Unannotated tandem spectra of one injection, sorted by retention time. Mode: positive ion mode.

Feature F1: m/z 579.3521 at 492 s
263.0052 -> 100;
180.9967 -> 46;
235.0092 -> 36;
244.9931 -> 21;
319.0702 -> 14;
264.0083 -> 13;
153.0005 -> 11;
199.0070 -> 9;
449.2111 -> 9;
237.0604 -> 9;
162.9861 -> 8;
216.9970 -> 8;
219.0130 -> 7;
577.4318 -> 6;
291.0744 -> 6;
375.1326 -> 5;
393.1473 -> 5;
281.0166 -> 5;
293.1254 -> 4;
236.0116 -> 4;
145.0105 -> 4;
577.3787 -> 3

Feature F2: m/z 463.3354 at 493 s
463.3351 -> 100;
461.3393 -> 40;
165.0978 -> 6

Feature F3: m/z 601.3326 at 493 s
601.3330 -> 100;
315.1086 -> 46;
259.0444 -> 18;
527.2570 -> 18;
545.2683 -> 17;
179.0747 -> 15;
499.2608 -> 13;
471.1929 -> 10;
316.1124 -> 7;
546.2703 -> 5;
528.2609 -> 5;
501.2764 -> 5;
443.1974 -> 4;
177.0350 -> 3;
500.2629 -> 3;
472.1958 -> 3;
445.2118 -> 3;
260.0464 -> 2;
180.0777 -> 2;
427.2016 -> 2;
489.2039 -> 2;
599.4313 -> 2

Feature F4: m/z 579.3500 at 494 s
263.0049 -> 100;
180.9964 -> 58;
235.0100 -> 33;
244.9937 -> 23;
319.0681 -> 15;
237.0617 -> 12;
264.0109 -> 12;
219.0141 -> 11;
153.0002 -> 10;
199.0069 -> 10;
162.9848 -> 8;
577.4293 -> 7;
216.9965 -> 7;
449.2096 -> 7;
291.0768 -> 5;
375.1363 -> 5;
393.1443 -> 5;
281.0144 -> 4;
576.4053 -> 4;
293.1223 -> 4;
191.0178 -> 3;
245.9981 -> 3

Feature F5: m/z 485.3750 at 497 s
485.3679 -> 100;
483.3682 -> 20;
443.3304 -> 14;
483.3058 -> 4;
482.3897 -> 4

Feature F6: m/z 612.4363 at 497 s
612.4356 -> 100;
609.4291 -> 15;
610.4341 -> 5;
609.9268 -> 5;
317.1806 -> 4;
609.3677 -> 4;
610.9300 -> 2;
269.1462 -> 2;
609.8639 -> 2;
331.1014 -> 1;
337.1193 -> 1;
453.3044 -> 1;
109.1027 -> 1;
267.1672 -> 1

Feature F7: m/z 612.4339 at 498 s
612.4361 -> 100;
609.4288 -> 8;
609.9322 -> 4;
610.4380 -> 4;
317.1826 -> 3;
269.1442 -> 2;
259.0457 -> 1;
609.3829 -> 1;
117.0948 -> 1;
315.1068 -> 1;
609.8789 -> 1;
610.3490 -> 1;
523.3193 -> 1;
267.1670 -> 1;
610.5449 -> 1

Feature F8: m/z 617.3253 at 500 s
617.3293 -> 100;
614.4482 -> 37;
613.9418 -> 29;
315.1085 -> 27;
269.1479 -> 26;
540.0223 -> 21;
615.4628 -> 20;
259.0449 -> 15;
558.0323 -> 14;
389.1831 -> 12;
478.0040 -> 11;
561.2649 -> 10;
317.1838 -> 10;
275.0411 -> 9;
331.1046 -> 9;
179.0764 -> 9;
316.1123 -> 7;
393.9872 -> 6;
543.2526 -> 6;
413.9884 -> 6;
333.1184 -> 5;
562.2775 -> 5

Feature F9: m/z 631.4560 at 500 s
631.4598 -> 100;
628.4316 -> 39;
628.9313 -> 25;
629.4391 -> 22;
398.2910 -> 9;
305.1744 -> 3;
397.2891 -> 3;
589.3611 -> 3;
335.2311 -> 2;
254.0965 -> 2;
337.1183 -> 2;
253.0916 -> 2;
284.2861 -> 2;
359.2240 -> 2;
226.9638 -> 2;
629.9460 -> 2;
627.4700 -> 2

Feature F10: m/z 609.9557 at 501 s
606.9185 -> 100;
607.4313 -> 59;
606.4168 -> 41;
608.4294 -> 29;
607.9205 -> 17;
337.1156 -> 16;
563.3987 -> 12;
117.0935 -> 11;
215.1396 -> 11;
267.1660 -> 10;
338.1209 -> 9;
447.3213 -> 9;
313.2162 -> 8;
358.2962 -> 8;
606.8594 -> 8;
389.2599 -> 7;
175.1397 -> 7;
283.2790 -> 7

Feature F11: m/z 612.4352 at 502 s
612.4346 -> 100;
609.4262 -> 3;
610.4331 -> 2;
609.3586 -> 2;
269.1434 -> 2;
315.1047 -> 1;
283.2746 -> 1;
609.9268 -> 1;
389.1880 -> 1;
317.1828 -> 1;
447.3073 -> 1;
179.0748 -> 1;
610.3632 -> 1;
255.1638 -> 1;
389.2605 -> 1;
608.9198 -> 1;
610.8773 -> 1;
610.3363 -> 1

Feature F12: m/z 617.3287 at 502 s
617.3264 -> 100;
614.4474 -> 48;
613.9377 -> 46;
615.4542 -> 33;
315.1079 -> 31;
540.0231 -> 30;
269.1436 -> 25;
259.0465 -> 16;
478.0052 -> 15;
317.1820 -> 15;
389.1814 -> 14;
275.0413 -> 14;
179.0741 -> 12;
558.0364 -> 11;
561.2601 -> 11;
543.2499 -> 10;
487.1887 -> 9;
393.9907 -> 9;
613.4366 -> 8;
331.1086 -> 8;
177.0360 -> 7;
456.0025 -> 7

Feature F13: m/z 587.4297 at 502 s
587.4304 -> 100;
584.4011 -> 32;
585.4487 -> 20;
584.9017 -> 13;
585.9041 -> 3;
317.1772 -> 2;
261.1462 -> 2;
535.3029 -> 2;
535.3352 -> 2;
553.3202 -> 1;
543.3420 -> 1

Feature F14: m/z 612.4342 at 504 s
612.4333 -> 100;
609.4329 -> 3;
609.3672 -> 2;
317.1797 -> 2;
610.4396 -> 2;
315.1043 -> 1;
609.9344 -> 1;
609.8711 -> 1;
117.0939 -> 1;
541.3069 -> 1;
389.2621 -> 1;
610.9264 -> 1;
505.3285 -> 1;
337.1176 -> 1;
610.3650 -> 1;
389.1916 -> 1

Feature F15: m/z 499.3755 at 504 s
499.3758 -> 100;
497.3918 -> 13;
497.2917 -> 5;
483.3590 -> 3;
322.8805 -> 2;
360.2292 -> 2;
455.3696 -> 1

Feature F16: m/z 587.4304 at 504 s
587.4319 -> 100;
584.4009 -> 34;
584.9045 -> 21;
585.4070 -> 17;
585.4467 -> 15;
541.3021 -> 3;
585.9084 -> 2;
542.3114 -> 2;
535.3135 -> 2;
261.1518 -> 1

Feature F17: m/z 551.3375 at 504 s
551.3361 -> 100;
549.3200 -> 13;
449.2643 -> 7;
477.2558 -> 7;
549.3893 -> 6;
495.2739 -> 5;
451.2801 -> 3;
548.3717 -> 3;
493.2630 -> 3;
450.2674 -> 3;
338.1230 -> 2;
496.2831 -> 2;
548.4109 -> 2;
478.2609 -> 2;
337.1145 -> 2;
421.2004 -> 2;
384.2128 -> 2;
89.0628 -> 2;
452.2824 -> 1;
384.7133 -> 1;
507.3271 -> 1

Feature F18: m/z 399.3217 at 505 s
399.3208 -> 100;
397.3046 -> 11;
337.1117 -> 7

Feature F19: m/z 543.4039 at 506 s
543.4052 -> 100;
540.3770 -> 15;
541.4243 -> 12;
540.8774 -> 7;
337.1139 -> 6;
541.3767 -> 6;
541.8806 -> 3;
217.1085 -> 2;
503.2932 -> 2;
541.3185 -> 1;
397.3093 -> 1

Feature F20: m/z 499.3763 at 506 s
499.3773 -> 100;
497.3961 -> 7;
497.2949 -> 3;
300.8917 -> 2;
496.3572 -> 1;
322.8810 -> 1;
365.1520 -> 1;
497.8478 -> 1

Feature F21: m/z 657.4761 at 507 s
657.4769 -> 100;
655.4587 -> 4;
654.4537 -> 2;
653.9520 -> 1;
611.4276 -> 1;
338.1125 -> 1;
589.3667 -> 1;
482.8148 -> 1;
541.2950 -> 1;
611.9366 -> 1

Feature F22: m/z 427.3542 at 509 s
427.3531 -> 100;
360.8641 -> 5;
425.3336 -> 4;
342.8553 -> 4;
90.9809 -> 4;
220.9397 -> 3

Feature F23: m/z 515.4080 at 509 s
515.4089 -> 100;
513.3701 -> 7;
477.3530 -> 4;
512.4204 -> 2;
495.3625 -> 2;
475.3293 -> 2

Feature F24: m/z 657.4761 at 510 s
657.4756 -> 100;
655.4744 -> 4;
654.4695 -> 2;
611.4316 -> 2;
653.9611 -> 1;
589.3803 -> 1;
338.1140 -> 1;
654.3876 -> 1;
654.9082 -> 1;
655.9509 -> 1

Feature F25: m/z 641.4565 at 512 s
641.4565 -> 100;
639.4523 -> 4;
337.1131 -> 3;
325.2083 -> 2;
638.4382 -> 2;
638.3907 -> 2;
638.9396 -> 1;
305.1663 -> 1;
639.9012 -> 1;
389.2651 -> 1;
639.3512 -> 1

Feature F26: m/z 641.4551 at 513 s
641.4559 -> 100;
639.4497 -> 3;
325.2072 -> 3;
337.1159 -> 2;
638.4431 -> 2;
305.1705 -> 1;
638.9449 -> 1;
505.3484 -> 1;
117.0926 -> 1;
326.2130 -> 1;
639.9254 -> 1

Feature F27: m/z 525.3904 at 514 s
525.3925 -> 100;
523.3767 -> 41;
522.3667 -> 3;
211.1027 -> 3;
322.8777 -> 3;
267.1286 -> 2

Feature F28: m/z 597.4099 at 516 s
597.4104 -> 100;
261.1382 -> 9;
595.4456 -> 7;
574.4048 -> 6;
595.3623 -> 4;
574.9039 -> 4;
594.4481 -> 3;
337.1249 -> 3;
301.1044 -> 2;
262.1407 -> 2;
574.3728 -> 2

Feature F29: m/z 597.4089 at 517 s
597.4098 -> 100;
261.1391 -> 10;
595.4120 -> 8;
594.4061 -> 7;
574.4050 -> 5;
574.9030 -> 4;
283.1570 -> 4;
428.2444 -> 3;
575.3871 -> 3;
485.3621 -> 3

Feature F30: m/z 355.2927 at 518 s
355.2951 -> 100;
353.2784 -> 5

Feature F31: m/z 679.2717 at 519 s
365.1477 -> 100;
337.1147 -> 52;
366.1510 -> 27;
677.4696 -> 19;
338.1192 -> 9;
676.4686 -> 6;
641.9551 -> 6;
676.5130 -> 5;
642.4510 -> 5;
675.9669 -> 5;
675.4637 -> 4;
641.4541 -> 3;
337.0760 -> 3;
199.1378 -> 2;
367.1576 -> 2

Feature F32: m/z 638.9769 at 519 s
637.4324 -> 100;
325.2077 -> 71;
636.4658 -> 47;
635.4633 -> 46;
337.1140 -> 43;
635.5044 -> 41;
305.1689 -> 38;
505.3518 -> 36;
389.2580 -> 25;
186.1289 -> 20;
447.3075 -> 19;
117.0941 -> 18;
175.1392 -> 17

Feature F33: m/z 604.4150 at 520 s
604.4185 -> 100;
601.4368 -> 20;
365.1481 -> 18;
601.3777 -> 13;
602.4340 -> 12;
90.9779 -> 7;
337.1158 -> 5;
553.2759 -> 4;
305.1857 -> 4;
275.1692 -> 4

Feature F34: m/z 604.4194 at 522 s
604.4178 -> 100;
601.4489 -> 15;
365.1472 -> 12;
602.4343 -> 10;
601.3721 -> 6;
479.2751 -> 5;
428.2398 -> 5;
337.1106 -> 3

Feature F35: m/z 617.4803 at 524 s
617.4773 -> 100;
615.4574 -> 16;
540.0213 -> 16;
478.0013 -> 10;
317.1800 -> 10;
558.0255 -> 8;
337.1160 -> 5;
614.4470 -> 4;
456.0026 -> 4;
476.0074 -> 3;
393.9828 -> 3;
583.3806 -> 3;
413.9903 -> 3;
318.1846 -> 3;
615.9102 -> 2;
289.9465 -> 2

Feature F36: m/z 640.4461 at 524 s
640.4457 -> 100;
637.4404 -> 15;
325.2122 -> 10;
637.5215 -> 9;
337.1126 -> 9;
638.4537 -> 6;
305.1619 -> 5;
638.5391 -> 5;
637.9365 -> 5;
317.1872 -> 4;
604.4173 -> 4;
211.1043 -> 4;
636.9407 -> 3

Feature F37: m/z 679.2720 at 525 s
365.1484 -> 100;
337.1140 -> 46;
366.1511 -> 20;
677.4692 -> 10;
676.4622 -> 9;
338.1177 -> 7;
675.9663 -> 6;
676.9685 -> 4;
367.1511 -> 3;
675.4610 -> 3;
537.5034 -> 2;
339.1204 -> 2

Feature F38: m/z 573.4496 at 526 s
573.4515 -> 100;
571.4384 -> 10;
337.1139 -> 6;
571.3821 -> 5;
365.1513 -> 4;
261.1166 -> 3;
460.8211 -> 2;
571.8873 -> 2;
337.0886 -> 2;
570.4453 -> 2;
362.8726 -> 1;
392.8660 -> 1;
257.0388 -> 1

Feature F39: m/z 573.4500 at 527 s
573.4509 -> 100;
337.1149 -> 7;
571.4351 -> 7;
571.3934 -> 5;
257.0373 -> 3;
365.1466 -> 3;
261.1174 -> 2;
258.0429 -> 1;
570.4097 -> 1

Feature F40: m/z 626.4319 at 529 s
626.4308 -> 100;
623.0498 -> 32;
624.0535 -> 9;
623.4498 -> 6;
624.4403 -> 5;
603.4273 -> 4;
623.3859 -> 4;
603.9308 -> 4;
624.3757 -> 3;
541.0227 -> 3;
479.0001 -> 2;
624.9049 -> 2;
450.2563 -> 2;
622.9760 -> 2;
604.4311 -> 2;
226.9583 -> 2

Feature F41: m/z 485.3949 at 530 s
485.3971 -> 100;
483.3636 -> 8;
445.3204 -> 2

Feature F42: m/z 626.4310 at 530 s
626.4315 -> 100;
623.0507 -> 73;
624.0497 -> 24;
623.4603 -> 12;
623.3754 -> 12;
624.4369 -> 10;
603.4219 -> 9;
559.0325 -> 6;
623.9419 -> 6;
337.1250 -> 5;
623.8803 -> 5;
541.0233 -> 5;
226.9556 -> 4;
603.9252 -> 4;
477.0148 -> 4;
87.0434 -> 4

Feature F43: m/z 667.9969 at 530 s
665.5164 -> 100;
447.3072 -> 49;
459.3339 -> 39;
664.4880 -> 35;
666.4766 -> 33;
389.2641 -> 33;
505.3539 -> 27;
186.1329 -> 27;
563.3958 -> 24;
337.1141 -> 22;
407.2185 -> 21;
664.4128 -> 21;
665.9567 -> 20;
175.1417 -> 20;
621.4330 -> 19;
157.1269 -> 19;
666.4373 -> 19;
117.0929 -> 18;
371.2539 -> 15

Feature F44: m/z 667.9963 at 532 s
665.5016 -> 100;
459.3374 -> 52;
666.4609 -> 42;
460.3452 -> 30;
665.3946 -> 28;
365.1462 -> 26;
325.2116 -> 25;
664.4850 -> 23;
389.2583 -> 21;
337.1160 -> 20;
621.4403 -> 19;
447.3079 -> 17;
157.1112 -> 17;
209.0836 -> 17;
563.3998 -> 16

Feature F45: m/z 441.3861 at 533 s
441.3865 -> 100;
287.2472 -> 7;
177.1700 -> 5;
149.1016 -> 5;
175.1535 -> 4;
439.3672 -> 4;
288.2488 -> 4;
135.1224 -> 4;
438.3579 -> 4;
149.1360 -> 3;
123.1220 -> 3;
233.1960 -> 3;
205.2015 -> 3;
189.1729 -> 3;
191.1828 -> 3;
137.1370 -> 3;
235.1750 -> 3;
423.3795 -> 3;
107.0889 -> 3;
163.1530 -> 2;
177.1327 -> 2;
389.1774 -> 2

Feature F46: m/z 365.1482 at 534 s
365.1468 -> 100;
90.9784 -> 18;
158.9692 -> 16;
243.1062 -> 7;
105.0372 -> 6;
226.9539 -> 5;
184.8920 -> 5;
300.8962 -> 4;
363.1876 -> 4

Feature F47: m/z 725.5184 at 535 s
725.5214 -> 100;
723.5286 -> 13;
723.5024 -> 13;
722.4920 -> 9;
337.1142 -> 9;
467.3232 -> 7;
723.4012 -> 6;
365.1461 -> 6;
380.2598 -> 5;
711.4932 -> 5;
722.0078 -> 4;
723.9764 -> 4;
722.5902 -> 4;
525.8687 -> 4;
722.3996 -> 4;
721.5197 -> 4

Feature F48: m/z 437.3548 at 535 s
437.3549 -> 100;
184.8948 -> 10;
287.2469 -> 9;
149.0994 -> 9;
233.1999 -> 8;
177.1691 -> 7;
235.1736 -> 7;
95.0876 -> 7;
435.2867 -> 7;
423.3713 -> 7;
215.1864 -> 6;
189.1694 -> 6;
137.1362 -> 6;
119.0897 -> 5

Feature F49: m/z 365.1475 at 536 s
365.1475 -> 100;
90.9782 -> 21;
158.9678 -> 15;
105.0370 -> 10;
300.8968 -> 9;
363.2056 -> 6;
243.1090 -> 5;
301.8917 -> 4;
226.9581 -> 4

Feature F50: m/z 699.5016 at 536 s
699.4990 -> 100;
697.4944 -> 4;
349.1903 -> 3;
696.4728 -> 2;
117.0956 -> 2;
697.9840 -> 2;
337.1108 -> 2;
669.4715 -> 2;
261.1186 -> 1;
696.9720 -> 1;
99.0831 -> 1;
226.9559 -> 1;
563.3945 -> 1;
678.6138 -> 1;
621.4375 -> 1;
311.3036 -> 1;
679.4806 -> 1

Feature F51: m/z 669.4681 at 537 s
669.4690 -> 100;
667.4595 -> 15;
667.9579 -> 11;
666.7642 -> 8;
365.1540 -> 8;
667.2274 -> 8;
667.1130 -> 7;
666.4600 -> 6;
143.1128 -> 4;
666.9484 -> 4;
666.5706 -> 3;
667.7155 -> 3

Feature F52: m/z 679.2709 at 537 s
365.1481 -> 100;
337.1157 -> 50;
366.1506 -> 23;
338.1171 -> 9;
537.5048 -> 5;
677.4589 -> 4;
677.4953 -> 4;
676.4763 -> 4;
367.1519 -> 3;
675.4701 -> 3;
538.5058 -> 3;
677.3997 -> 2;
676.9750 -> 2;
675.9739 -> 2

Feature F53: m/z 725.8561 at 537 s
725.8541 -> 100;
723.5081 -> 10;
337.1127 -> 4;
409.2774 -> 4;
505.3428 -> 4;
722.4520 -> 4;
722.5100 -> 3;
365.1497 -> 3;
322.8796 -> 3;
387.2683 -> 3

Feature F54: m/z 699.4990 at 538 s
699.4991 -> 100;
697.4815 -> 2;
696.4814 -> 2;
117.0940 -> 1;
697.9890 -> 1;
226.9569 -> 1;
505.3497 -> 1;
337.1191 -> 1;
696.9761 -> 1;
311.3045 -> 1;
621.4419 -> 1;
349.1974 -> 1;
664.4702 -> 1;
313.2061 -> 1;
447.3087 -> 1

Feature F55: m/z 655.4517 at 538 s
655.4543 -> 100;
337.1157 -> 38;
338.1174 -> 32;
653.4564 -> 16;
339.1212 -> 9;
652.4429 -> 6;
632.9492 -> 5;
632.4451 -> 5;
652.0917 -> 3;
652.7605 -> 3;
305.1662 -> 2;
633.4523 -> 2;
117.0960 -> 2;
563.3923 -> 1;
365.1443 -> 1;
653.5261 -> 1;
240.2732 -> 1;
177.0530 -> 1

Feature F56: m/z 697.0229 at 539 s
695.4917 -> 100;
505.3451 -> 58;
694.4792 -> 55;
233.1806 -> 49;
175.1374 -> 47;
447.3085 -> 42;
695.3904 -> 42;
693.4758 -> 40;
117.0919 -> 37;
693.5121 -> 36;
389.2567 -> 35;
311.3065 -> 34;
563.3962 -> 34;
679.4755 -> 33;
115.0771 -> 33;
621.4374 -> 32;
186.1339 -> 32;
337.1159 -> 30;
349.1944 -> 30;
664.4597 -> 26;
678.6096 -> 25;
157.1049 -> 24

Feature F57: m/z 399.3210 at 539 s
399.3219 -> 100;
337.1139 -> 10;
397.3075 -> 4;
163.0816 -> 4;
129.9921 -> 3

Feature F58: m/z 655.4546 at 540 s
655.4550 -> 100;
337.1147 -> 50;
338.1191 -> 39;
653.4559 -> 13;
339.1214 -> 8;
653.9541 -> 6;
632.4487 -> 6;
632.9592 -> 5;
652.4412 -> 4;
652.9522 -> 3;
603.4197 -> 3;
311.3030 -> 2;
305.1664 -> 2;
365.1578 -> 2;
652.0897 -> 2;
619.4374 -> 2

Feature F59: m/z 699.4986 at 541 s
699.4990 -> 100;
447.3054 -> 1;
117.0948 -> 1;
697.4809 -> 1;
696.4877 -> 1;
389.2624 -> 1;
505.3506 -> 1;
697.9921 -> 1;
697.5098 -> 1;
563.4002 -> 1;
226.9589 -> 1

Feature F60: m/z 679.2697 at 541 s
365.1476 -> 100;
337.1152 -> 51;
366.1510 -> 22;
338.1192 -> 9;
677.4778 -> 8;
367.1520 -> 5;
537.5042 -> 4;
676.4651 -> 2;
677.4201 -> 2;
676.9740 -> 2

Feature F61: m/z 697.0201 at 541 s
693.4786 -> 100;
695.4832 -> 78;
694.4769 -> 71;
505.3502 -> 70;
117.0967 -> 66;
389.2662 -> 55;
447.3074 -> 48;
621.4368 -> 44;
175.1362 -> 41;
157.1105 -> 33;
679.4903 -> 33;
233.1831 -> 30;
637.3785 -> 28;
186.1313 -> 26;
563.3962 -> 25;
678.6028 -> 24;
337.1164 -> 24;
313.2072 -> 23;
448.3091 -> 22;
506.3480 -> 21;
693.9778 -> 21;
349.1871 -> 21

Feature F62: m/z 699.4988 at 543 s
699.4984 -> 100;
505.3541 -> 1;
175.1394 -> 1;
697.4905 -> 1;
447.3063 -> 1;
697.9810 -> 1;
117.0939 -> 1;
621.4338 -> 1

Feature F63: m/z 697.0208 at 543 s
694.4794 -> 100;
693.4743 -> 96;
117.0949 -> 92;
505.3530 -> 85;
695.4802 -> 84;
389.2630 -> 49;
621.4411 -> 46;
244.1764 -> 44;
563.3851 -> 44;
349.1938 -> 42;
678.5973 -> 39;
226.9597 -> 38;
313.2072 -> 37;
401.2314 -> 37;
447.3110 -> 36;
337.1135 -> 33;
679.4745 -> 33;
175.1359 -> 32;
331.2205 -> 30;
506.3446 -> 30;
692.2110 -> 27;
233.1867 -> 26

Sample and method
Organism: Homo sapiens
Instrument: impact
Study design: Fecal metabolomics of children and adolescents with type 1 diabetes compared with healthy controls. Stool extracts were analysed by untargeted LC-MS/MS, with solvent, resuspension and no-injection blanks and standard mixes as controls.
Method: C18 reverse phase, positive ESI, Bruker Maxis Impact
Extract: methanol-water (1:1)
Material: feces
Clinical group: type 1 diabetes
Dataset: SEED Grants - - Fecal
